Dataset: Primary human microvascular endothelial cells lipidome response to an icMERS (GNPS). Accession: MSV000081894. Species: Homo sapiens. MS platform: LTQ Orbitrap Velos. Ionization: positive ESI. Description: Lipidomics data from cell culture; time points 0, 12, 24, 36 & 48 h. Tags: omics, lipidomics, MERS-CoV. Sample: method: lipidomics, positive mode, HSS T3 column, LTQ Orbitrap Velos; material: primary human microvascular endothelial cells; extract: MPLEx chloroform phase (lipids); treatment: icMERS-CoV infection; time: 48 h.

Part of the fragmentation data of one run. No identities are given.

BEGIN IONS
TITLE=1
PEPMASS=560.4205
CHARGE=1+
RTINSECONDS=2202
417.2986 86
419.3837 72
420.4017 140
472.5175 93
473.3553 999
474.2454 83
475.3478 193
476.3448 314
500.4833 105
501.6649 73
502.5760 131
504.5577 108
515.3950 273
517.4127 81
525.1648 147
541.8315 206
542.5325 566
543.5026 255
END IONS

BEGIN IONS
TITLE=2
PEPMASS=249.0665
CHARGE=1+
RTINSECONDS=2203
123.0780 511
135.1579 156
137.1574 144
147.1088 106
149.0858 277
151.1896 272
161.1292 111
165.1704 335
175.2093 148
177.1424 103
179.1681 214
191.1761 225
193.0868 193
203.2253 122
204.8780 122
221.2469 116
231.1366 999
232.2279 129
END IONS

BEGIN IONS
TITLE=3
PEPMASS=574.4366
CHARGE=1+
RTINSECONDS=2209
227.2139 561
255.1970 664
256.2212 224
283.2065 108
462.4117 114
473.4603 177
515.8386 137
516.5606 149
517.4944 160
518.3870 262
519.0325 437
529.4266 284
538.6384 125
539.5336 149
555.9150 351
556.5316 999
557.4792 679
565.6852 337
END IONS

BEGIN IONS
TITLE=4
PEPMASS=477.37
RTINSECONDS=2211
109.0630 53
123.1487 61
151.1038 84
419.3156 61
420.2886 66
421.3136 248
431.3824 48
441.3954 105
459.4135 999
460.3017 82
END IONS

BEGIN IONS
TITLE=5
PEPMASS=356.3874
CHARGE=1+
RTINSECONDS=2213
212.2520 191
300.3026 934
314.2739 45
326.3553 156
328.3938 216
338.3864 999
END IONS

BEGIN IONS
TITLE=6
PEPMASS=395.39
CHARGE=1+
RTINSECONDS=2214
109.0930 102
111.1051 66
123.0893 114
137.1311 59
149.1184 50
151.1888 107
165.1972 61
191.2074 88
193.2281 56
233.2912 50
249.3076 65
311.3107 41
335.3470 62
339.1960 79
351.4324 55
359.3660 233
377.3827 999
378.4486 73
END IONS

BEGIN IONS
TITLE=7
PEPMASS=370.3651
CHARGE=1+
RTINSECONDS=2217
310.3460 48
314.1867 140
314.3397 57
324.3253 421
325.3284 167
340.3564 69
352.3565 999
370.3625 461
END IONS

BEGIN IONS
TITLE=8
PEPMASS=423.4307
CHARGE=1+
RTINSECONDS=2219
97.1319 52
99.0870 457
109.0749 59
123.1111 165
137.1095 71
140.1237 419
151.1011 85
155.1168 298
195.2387 58
279.3138 59
293.2006 48
307.2905 55
349.4169 67
367.2985 544
377.4232 161
387.4052 137
405.4150 999
406.3990 99
END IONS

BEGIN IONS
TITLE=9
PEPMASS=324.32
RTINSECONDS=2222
97.1354 163
124.1620 69
137.1627 47
198.2300 51
209.1789 47
212.2402 82
226.2034 94
242.1787 45
279.1758 999
282.3004 128
306.2722 421
307.2084 160
END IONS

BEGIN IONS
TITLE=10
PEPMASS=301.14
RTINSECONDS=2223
99.1036 120
109.0226 105
139.1065 132
149.1933 174
161.2111 130
172.1026 114
175.1122 112
188.0874 118
213.1641 146
223.1443 113
227.2035 108
229.2653 124
245.2645 381
270.8765 177
272.3233 522
273.2089 382
283.3288 999
284.2917 451
END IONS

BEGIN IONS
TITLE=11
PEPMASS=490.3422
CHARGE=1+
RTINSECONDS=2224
321.1252 125
322.1279 158
377.1867 393
378.1895 999
433.2477 44
434.2520 306
END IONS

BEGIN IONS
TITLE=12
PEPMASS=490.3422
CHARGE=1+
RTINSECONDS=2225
377.1599 54
378.1691 92
433.2411 210
434.2710 999
472.5071 231
473.4367 110
END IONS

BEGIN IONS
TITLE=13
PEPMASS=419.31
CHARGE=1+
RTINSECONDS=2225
109.1009 45
123.1166 58
149.0230 999
149.0597 56
306.1317 53
307.1353 76
362.1955 134
363.1982 425
END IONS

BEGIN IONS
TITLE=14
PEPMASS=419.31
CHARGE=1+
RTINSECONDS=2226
85.1148 266
99.0752 55
113.0742 143
127.0766 779
141.1047 184
149.0116 198
167.0418 46
261.0981 225
275.0588 999
279.2640 63
289.0957 270
293.0992 379
307.2647 87
362.1873 165
363.1413 431
401.2952 260
419.3091 81
END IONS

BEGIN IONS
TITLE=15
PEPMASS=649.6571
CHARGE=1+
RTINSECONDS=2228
312.3089 999
338.3502 183
END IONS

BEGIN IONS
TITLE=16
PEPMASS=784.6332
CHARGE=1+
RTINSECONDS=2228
120.9661 55
184.0730 498
207.9978 119
305.1289 163
312.3255 83
361.1919 999
417.2546 295
END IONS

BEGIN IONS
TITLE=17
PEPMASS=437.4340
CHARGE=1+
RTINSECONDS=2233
95.1075 323
97.0962 369
109.0995 709
111.1243 447
123.1125 643
125.1121 502
137.1021 492
139.1330 279
151.1313 944
153.1425 275
165.1497 484
179.1886 411
191.1860 313
193.1954 670
207.2605 267
393.3854 229
401.4363 591
419.4302 999
END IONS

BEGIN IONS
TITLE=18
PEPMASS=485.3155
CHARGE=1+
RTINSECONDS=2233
373.1918 147
429.2544 999
485.3166 150
END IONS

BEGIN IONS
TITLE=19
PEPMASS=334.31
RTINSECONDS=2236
81.0659 353
95.1216 346
97.1134 377
101.0747 315
115.1290 576
123.1519 568
123.9727 489
137.1398 408
166.0525 516
167.1538 440
190.1251 675
232.2719 476
250.2973 543
264.2917 409
278.3318 655
290.2673 326
306.3211 571
317.2866 999
END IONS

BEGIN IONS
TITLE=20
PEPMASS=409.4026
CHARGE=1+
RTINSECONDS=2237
95.0957 62
109.1171 135
111.0773 77
123.1033 159
125.1192 84
137.0881 88
151.1766 171
191.1578 48
207.1842 58
233.2950 41
249.2731 43
349.4305 48
352.3999 52
353.3491 50
373.4062 220
391.4322 999
END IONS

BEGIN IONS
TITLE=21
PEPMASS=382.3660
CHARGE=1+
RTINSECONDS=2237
99.0437 50
284.3305 315
323.3300 999
340.3565 80
354.3723 318
364.3591 176
END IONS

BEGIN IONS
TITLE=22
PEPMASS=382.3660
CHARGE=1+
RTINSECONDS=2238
284.2859 250
323.3274 305
337.4023 55
340.3764 128
354.3705 999
364.3745 581
365.3170 87
END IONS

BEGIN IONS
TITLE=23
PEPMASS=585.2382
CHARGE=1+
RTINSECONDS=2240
211.1582 275
340.0099 190
529.4252 64
566.3542 57
567.6254 342
568.2660 999
END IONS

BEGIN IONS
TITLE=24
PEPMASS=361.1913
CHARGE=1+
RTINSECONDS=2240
249.0670 231
305.1292 840
361.1917 999
END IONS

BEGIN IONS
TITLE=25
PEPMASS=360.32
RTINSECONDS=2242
249.0669 312
305.1292 999
360.3235 174
END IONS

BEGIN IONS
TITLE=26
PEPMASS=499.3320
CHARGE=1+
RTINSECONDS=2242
387.2073 143
443.2700 999
499.3320 149
END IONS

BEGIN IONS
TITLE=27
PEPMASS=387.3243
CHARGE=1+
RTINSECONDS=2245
173.0929 88
201.1406 999
219.1148 75
331.1829 136
369.3585 158
370.3428 213
END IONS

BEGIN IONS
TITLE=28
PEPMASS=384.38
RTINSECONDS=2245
298.3098 44
323.3300 999
366.3719 103
384.3825 559
END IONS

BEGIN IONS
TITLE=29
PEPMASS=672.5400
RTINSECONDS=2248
475.3743 344
476.4042 50
501.4857 42
560.4392 999
561.4409 48
612.5287 177
613.5302 41
654.6646 50
END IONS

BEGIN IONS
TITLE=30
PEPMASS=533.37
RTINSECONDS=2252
333.4081 41
379.3201 72
417.4009 46
421.3550 115
431.4099 73
433.3987 52
459.3752 104
473.4278 754
474.3318 307
475.4848 313
477.3007 157
491.4786 47
497.4520 119
515.4352 999
516.4016 146
524.7489 74
END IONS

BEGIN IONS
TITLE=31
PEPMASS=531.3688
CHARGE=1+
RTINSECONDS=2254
324.2644 59
365.1212 51
403.4214 69
428.4233 52
447.4801 50
459.3565 226
461.4106 69
471.4847 64
473.4381 285
475.3440 999
484.8680 48
485.7418 65
488.4082 77
496.3928 65
501.4871 61
503.5708 60
512.9445 268
513.6008 688
END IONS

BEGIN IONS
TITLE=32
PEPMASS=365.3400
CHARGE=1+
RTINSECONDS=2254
95.0850 568
97.1007 256
109.0644 179
109.1008 887
111.1165 208
113.0593 999
123.0801 332
123.1166 832
127.0751 231
137.0959 379
137.1322 659
151.1115 218
151.1479 513
155.1065 255
165.1271 162
165.1635 232
179.1427 179
365.3389 172
END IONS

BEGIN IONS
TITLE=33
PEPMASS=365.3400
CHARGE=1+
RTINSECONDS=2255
137.1279 108
151.1537 120
169.1540 104
179.1564 106
183.1412 109
197.1295 154
207.1907 103
211.1349 169
225.2043 205
239.2172 242
253.2183 192
267.1961 191
281.2733 266
291.2899 128
295.3071 195
309.2832 136
319.3482 331
347.3454 999
END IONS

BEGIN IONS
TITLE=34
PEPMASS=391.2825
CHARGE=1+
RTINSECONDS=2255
71.0999 130
113.1028 285
149.0116 999
167.0074 199
261.0041 150
279.1325 865
335.3687 41
373.3154 201
END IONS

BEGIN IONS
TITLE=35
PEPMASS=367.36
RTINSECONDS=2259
109.1248 83
123.1194 101
125.1188 67
149.1374 84
151.1445 63
165.1640 53
191.1594 100
213.2015 45
241.2015 61
269.2411 63
283.2583 95
291.3277 45
297.2934 48
309.3591 54
311.3557 162
321.3103 55
331.3962 306
349.3577 999
END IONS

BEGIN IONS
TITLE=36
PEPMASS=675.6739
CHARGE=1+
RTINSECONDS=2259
154.8328 61
175.1110 76
184.0730 999
185.0767 189
186.0780 88
212.9151 56
220.9107 68
277.2342 57
406.1711 58
497.2799 60
545.2779 165
562.4349 65
563.2098 121
563.2869 141
601.3399 113
619.3496 167
650.3655 53
673.5521 54
END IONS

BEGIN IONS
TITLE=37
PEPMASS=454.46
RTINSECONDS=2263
436.4221 247
437.3594 999
END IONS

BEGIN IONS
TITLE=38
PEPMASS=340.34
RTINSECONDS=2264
305.3334 466
322.4019 149
323.3620 999
END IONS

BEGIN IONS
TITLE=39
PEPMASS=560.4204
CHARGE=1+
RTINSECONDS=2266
415.4486 49
417.3787 40
421.4997 50
472.8026 93
473.4601 999
474.4602 53
475.4911 79
476.3507 106
499.5538 87
500.3873 59
502.4755 83
504.3990 190
515.3951 116
517.4372 47
525.3933 84
541.4718 88
542.4948 486
543.5319 100
END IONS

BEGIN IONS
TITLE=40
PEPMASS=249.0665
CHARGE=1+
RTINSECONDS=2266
95.1231 196
99.1381 153
109.1469 204
110.1048 101
111.0733 150
137.1696 394
149.1491 212
151.1236 277
155.1658 111
161.2057 342
176.1395 120
177.1691 176
179.1512 465
189.2323 286
203.1751 261
205.1709 141
221.2359 219
231.2484 999
END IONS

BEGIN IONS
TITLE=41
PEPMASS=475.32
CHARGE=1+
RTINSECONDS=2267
305.1279 62
306.1324 209
307.1355 175
361.1928 106
362.1953 668
363.1981 999
418.2586 54
419.2618 152
END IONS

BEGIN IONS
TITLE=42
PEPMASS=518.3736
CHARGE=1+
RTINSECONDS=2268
361.1924 625
417.2549 999
473.3170 467
END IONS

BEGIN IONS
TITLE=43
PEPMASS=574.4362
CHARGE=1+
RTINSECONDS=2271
199.2069 91
283.2340 64
427.4332 65
455.4513 91
473.4080 262
500.5900 127
515.7361 125
516.7026 160
517.5515 178
518.7277 374
529.1052 98
537.5919 77
538.5528 105
539.3915 103
555.4717 478
556.5445 999
557.5541 522
565.7732 120
END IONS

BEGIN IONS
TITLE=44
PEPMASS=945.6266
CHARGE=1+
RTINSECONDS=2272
305.1295 77
361.1920 999
417.2546 839
473.3166 256
END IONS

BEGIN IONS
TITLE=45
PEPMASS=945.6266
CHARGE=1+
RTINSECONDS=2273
361.1850 284
417.2465 330
473.2681 999
END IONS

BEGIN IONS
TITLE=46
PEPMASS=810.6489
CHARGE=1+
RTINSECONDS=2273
120.9659 110
124.9992 49
146.9816 55
184.0730 999
207.9975 364
312.3255 293
338.3407 170
361.1927 154
443.2699 80
603.5363 90
END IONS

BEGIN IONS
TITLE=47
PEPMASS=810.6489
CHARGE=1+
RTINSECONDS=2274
417.2314 144
473.3038 999
499.3488 128
625.5445 92
END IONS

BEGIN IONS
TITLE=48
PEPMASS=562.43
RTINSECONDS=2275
109.1013 471
123.1164 693
151.1733 310
290.7148 387
312.3385 376
352.8465 366
419.2628 455
459.4776 379
475.3375 551
544.4696 999
557.0868 445
END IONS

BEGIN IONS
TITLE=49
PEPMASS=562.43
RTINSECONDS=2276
308.2976 55
329.0853 160
406.8465 173
467.1493 545
474.3580 73
475.4210 170
476.3897 87
499.3749 80
502.5005 99
503.3038 57
504.5356 146
506.3386 214
507.1385 67
517.4553 105
527.4358 108
543.5280 270
544.4879 999
545.4899 228
END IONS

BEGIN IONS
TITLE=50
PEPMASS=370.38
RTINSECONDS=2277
314.1867 191
324.3255 84
325.3287 110
328.3557 64
340.3569 51
342.2997 50
352.3565 999
END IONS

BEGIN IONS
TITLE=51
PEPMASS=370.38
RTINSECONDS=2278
296.2902 56
310.3096 57
314.2962 197
315.2871 40
325.4005 66
328.4092 47
335.3762 48
342.3648 111
352.4041 999
353.3512 104
355.2169 50
END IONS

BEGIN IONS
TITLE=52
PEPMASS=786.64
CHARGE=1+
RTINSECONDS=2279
171.1375 71
184.0729 999
227.1999 250
228.2032 53
309.2770 40
314.3411 294
361.1887 44
362.1951 46
END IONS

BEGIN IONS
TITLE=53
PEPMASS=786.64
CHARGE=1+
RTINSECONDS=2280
184.0350 52
314.3596 785
417.2409 57
418.2293 120
419.2484 63
473.3423 386
474.3268 999
475.3314 701
601.5627 134
END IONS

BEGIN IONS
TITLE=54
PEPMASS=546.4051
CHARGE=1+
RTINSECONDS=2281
123.1494 48
292.8739 53
308.1916 358
434.4047 56
462.4626 70
472.4203 78
473.4274 664
483.5138 66
488.4461 56
489.3359 125
490.3906 317
491.3923 43
500.8214 55
501.4835 74
510.8214 75
527.6724 95
528.4314 999
529.3932 697
END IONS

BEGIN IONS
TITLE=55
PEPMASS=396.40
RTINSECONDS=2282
268.2886 53
284.3480 86
324.3608 55
338.3695 59
340.3926 70
360.3986 95
368.3799 118
378.4055 999
END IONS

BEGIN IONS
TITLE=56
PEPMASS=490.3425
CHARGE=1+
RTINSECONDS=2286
109.1009 43
123.1168 61
321.1238 100
322.1278 160
377.1873 385
378.1895 999
433.2435 53
434.2506 291
END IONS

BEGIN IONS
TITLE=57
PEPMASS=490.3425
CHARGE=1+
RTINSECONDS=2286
377.3550 42
378.2122 74
433.3037 206
434.2719 999
472.4802 250
473.2880 138
END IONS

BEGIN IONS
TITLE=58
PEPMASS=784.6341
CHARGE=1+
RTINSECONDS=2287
120.9661 64
184.0729 999
207.9976 393
361.1918 774
417.2544 640
473.3163 174
577.5158 89
599.4954 105
END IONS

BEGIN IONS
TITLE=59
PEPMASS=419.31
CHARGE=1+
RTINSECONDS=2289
85.0797 253
113.1551 71
127.1634 706
141.1078 80
149.0054 269
167.0939 76
181.1381 66
261.0983 137
275.0782 999
279.1639 43
289.1447 115
293.1620 399
362.2526 77
363.1930 237
401.4039 281
END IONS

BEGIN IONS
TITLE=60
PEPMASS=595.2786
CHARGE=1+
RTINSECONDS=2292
239.2335 306
322.0432 282
539.3535 178
576.5518 86
578.1725 999
END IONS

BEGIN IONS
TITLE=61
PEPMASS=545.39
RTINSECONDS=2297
405.2234 40
432.4837 60
433.4331 73
471.3106 102
487.4081 113
488.3558 161
489.3373 999
499.3502 103
500.3777 474
526.8177 56
527.5261 560
END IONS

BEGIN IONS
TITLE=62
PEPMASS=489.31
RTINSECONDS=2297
123.1166 48
321.1247 99
376.2112 202
377.1861 999
432.2734 105
433.2424 441
433.2911 215
END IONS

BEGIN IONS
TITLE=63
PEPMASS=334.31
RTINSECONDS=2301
112.1096 84
113.1388 252
123.1216 193
137.1327 73
152.1643 96
166.2103 111
169.1179 167
207.2558 147
222.1340 113
246.2872 121
250.3159 82
264.2677 143
274.2505 71
277.9401 272
283.1128 74
289.1602 81
316.3173 999
317.1437 480
END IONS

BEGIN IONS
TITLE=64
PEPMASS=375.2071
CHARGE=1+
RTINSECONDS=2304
109.0773 41
123.1108 51
319.1505 999
320.1453 94
357.3256 121
END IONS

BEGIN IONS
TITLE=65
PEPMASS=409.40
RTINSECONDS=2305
109.0799 73
111.1385 50
123.1184 88
125.1476 58
137.0881 59
139.1806 42
151.1373 119
165.1440 64
191.1342 43
267.2120 46
293.2360 43
335.3182 47
349.3583 62
353.3603 44
373.4151 145
391.3830 999
392.4535 59
END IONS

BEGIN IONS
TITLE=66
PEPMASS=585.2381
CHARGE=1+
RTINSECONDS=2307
211.1830 245
339.9574 143
566.7370 44
568.1022 999
END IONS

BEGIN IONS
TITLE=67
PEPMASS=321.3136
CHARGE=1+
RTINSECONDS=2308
95.0851 83
97.1007 103
109.1009 81
111.0801 20
111.1165 71
121.1008 37
123.1166 53
125.0959 15
125.1322 22
135.1166 53
137.1323 31
149.1322 43
151.1478 20
163.1478 28
177.1636 17
265.0617 32
303.3042 203
321.3144 999
END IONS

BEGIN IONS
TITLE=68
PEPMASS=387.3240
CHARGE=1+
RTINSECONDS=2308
173.0957 232
201.1270 999
219.1375 65
331.1451 53
387.3249 909
END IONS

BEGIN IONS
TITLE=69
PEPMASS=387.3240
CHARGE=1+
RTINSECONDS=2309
173.1788 80
201.1434 999
219.0982 100
331.0951 65
369.2638 99
370.3988 43
387.3289 741
END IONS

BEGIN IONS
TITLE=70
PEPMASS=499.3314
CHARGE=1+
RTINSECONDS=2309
387.2074 185
443.2701 999
499.3319 145
END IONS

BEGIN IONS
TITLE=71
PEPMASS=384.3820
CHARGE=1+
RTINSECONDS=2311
146.0809 48
323.3300 999
366.3719 115
384.3830 368
END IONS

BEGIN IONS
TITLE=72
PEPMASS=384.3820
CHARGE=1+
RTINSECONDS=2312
146.0843 84
323.3609 999
366.3743 268
367.3521 109
384.3831 103
END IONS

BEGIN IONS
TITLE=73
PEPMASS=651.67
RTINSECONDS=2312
483.1910 79
539.2542 999
595.3173 901
END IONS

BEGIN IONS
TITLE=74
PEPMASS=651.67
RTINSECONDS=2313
312.3372 105
313.3622 211
314.3311 96
539.3827 106
595.3355 999
596.3400 300
END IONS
